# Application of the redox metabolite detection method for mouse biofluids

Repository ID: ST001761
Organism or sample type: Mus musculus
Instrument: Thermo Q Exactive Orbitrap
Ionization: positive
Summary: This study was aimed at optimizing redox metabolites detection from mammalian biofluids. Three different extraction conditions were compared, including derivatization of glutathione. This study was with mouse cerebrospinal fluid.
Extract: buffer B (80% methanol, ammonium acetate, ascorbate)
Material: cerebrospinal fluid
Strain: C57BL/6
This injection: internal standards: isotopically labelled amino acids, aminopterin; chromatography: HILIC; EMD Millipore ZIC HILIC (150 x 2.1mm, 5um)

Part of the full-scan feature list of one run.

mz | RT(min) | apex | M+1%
331.065 | 2.27 | 8.8e4 | -
224.083 | 2.30 | 3.1e7 | 13
207.057 | 2.30 | 6.2e6 | 13
254.094 | 2.30 | 3.1e6 | 13
256.081 | 2.30 | 2.7e5 | -
113.107 | 2.30 | 2.1e5 | -
246.065 | 2.30 | 9.3e4 | -
225.081 | 2.30 | 8.8e4 | -
74.096 | 2.32 | 1.6e7 | -
354.139 | 2.32 | 4.0e5 | -
206.073 | 2.32 | 2.9e5 | 15
388.254 | 2.32 | 2.2e5 | -
309.129 | 2.32 | 1.5e5 | -
326.107 | 2.32 | 1.4e5 | -
230.066 | 2.35 | 2.4e6 | 9
162.076 | 2.35 | 2.7e5 | -
344.227 | 2.35 | 2.5e5 | -
250.092 | 2.35 | 1.6e5 | -
372.259 | 2.35 | 9.1e4 | -
135.101 | 2.37 | 2.1e6 | 9
218.066 | 2.37 | 1.4e6 | 8
281.134 | 2.37 | 7.0e5 | 12
251.094 | 2.37 | 5.5e5 | 16
89.060 | 2.37 | 2.3e5 | -
152.128 | 2.37 | 2.0e5 | -
198.040 | 2.37 | 1.5e5 | -
192.087 | 2.37 | 1.4e5 | -
117.091 | 2.37 | 1.4e5 | -
257.094 | 2.37 | 1.4e5 | -
73.065 | 2.37 | 1.4e5 | -
130.050 | 2.37 | 1.2e5 | -
186.040 | 2.37 | 1.0e5 | -
251.175 | 2.37 | 9.5e4 | -
328.232 | 2.40 | 1.3e5 | -
183.076 | 2.42 | 5.6e5 | -
300.201 | 2.42 | 2.3e5 | -
283.175 | 2.42 | 1.4e5 | -
309.253 | 2.42 | 1.2e5 | -
178.071 | 2.42 | 1.0e5 | -
212.055 | 2.42 | 8.8e4 | -
235.099 | 2.45 | 4.3e6 | 13
192.159 | 2.45 | 3.9e6 | 9
222.097 | 2.45 | 1.3e6 | 9
239.148 | 2.45 | 8.1e5 | 11
350.108 | 2.45 | 5.7e5 | 13
185.056 | 2.45 | 4.2e5 | -
305.050 | 2.45 | 2.4e5 | -
358.076 | 2.45 | 2.2e5 | -
256.175 | 2.45 | 2.0e5 | -
274.092 | 2.45 | 2.0e5 | -
276.071 | 2.45 | 1.1e5 | -
266.123 | 2.45 | 1.1e5 | -
232.081 | 2.45 | 9.8e4 | -
243.048 | 2.45 | 8.9e4 | -
242.066 | 2.47 | 9.4e5 | -
265.110 | 2.47 | 4.6e5 | 15
244.081 | 2.47 | 3.9e5 | -
203.055 | 2.47 | 3.7e5 | -
284.206 | 2.47 | 2.9e5 | -
174.149 | 2.47 | 1.1e5 | -
213.087 | 2.47 | 1.0e5 | -
185.092 | 2.50 | 4.1e5 | 11
240.078 | 2.55 | 3.6e6 | 13
295.120 | 2.55 | 2.5e5 | 17
195.057 | 2.55 | 1.6e5 | -
295.237 | 2.55 | 1.1e5 | -
195.123 | 2.57 | 1.6e6 | 9
240.180 | 2.57 | 2.5e5 | -
212.149 | 2.57 | 1.1e5 | -
237.105 | 2.63 | 2.1e5 | -
226.071 | 2.63 | 2.0e5 | -
277.055 | 2.63 | 9.8e4 | -
221.110 | 2.65 | 1.3e7 | 13
141.066 | 2.65 | 1.4e6 | 7
199.071 | 2.65 | 7.4e5 | 8
109.040 | 2.65 | 3.0e5 | -
139.086 | 2.65 | 1.2e5 | -
155.045 | 2.65 | 1.1e5 | -
214.071 | 2.65 | 1.0e5 | -
260.076 | 2.68 | 3.3e5 | 12
322.113 | 2.68 | 1.5e5 | -
104.070 | 2.70 | 3.2e5 | -
224.077 | 2.70 | 2.0e5 | -
181.026 | 2.70 | 1.5e5 | -
251.094 | 2.73 | 5.8e5 | -
251.013 | 2.73 | 2.3e5 | -
252.107 | 2.73 | 2.2e5 | -
253.091 | 2.73 | 1.9e5 | -
281.222 | 2.73 | 1.7e5 | -
127.086 | 2.73 | 1.6e5 | -
207.050 | 2.73 | 1.6e5 | -
161.044 | 2.73 | 1.1e5 | -
258.060 | 2.73 | 1.0e5 | -
189.039 | 2.73 | 9.9e4 | -
229.031 | 2.75 | 8.0e5 | -
292.102 | 2.75 | 1.7e5 | -
246.097 | 2.75 | 1.7e5 | -
228.086 | 2.78 | 1.7e5 | -
184.024 | 2.78 | 1.3e5 | -
271.042 | 2.78 | 9.6e4 | -
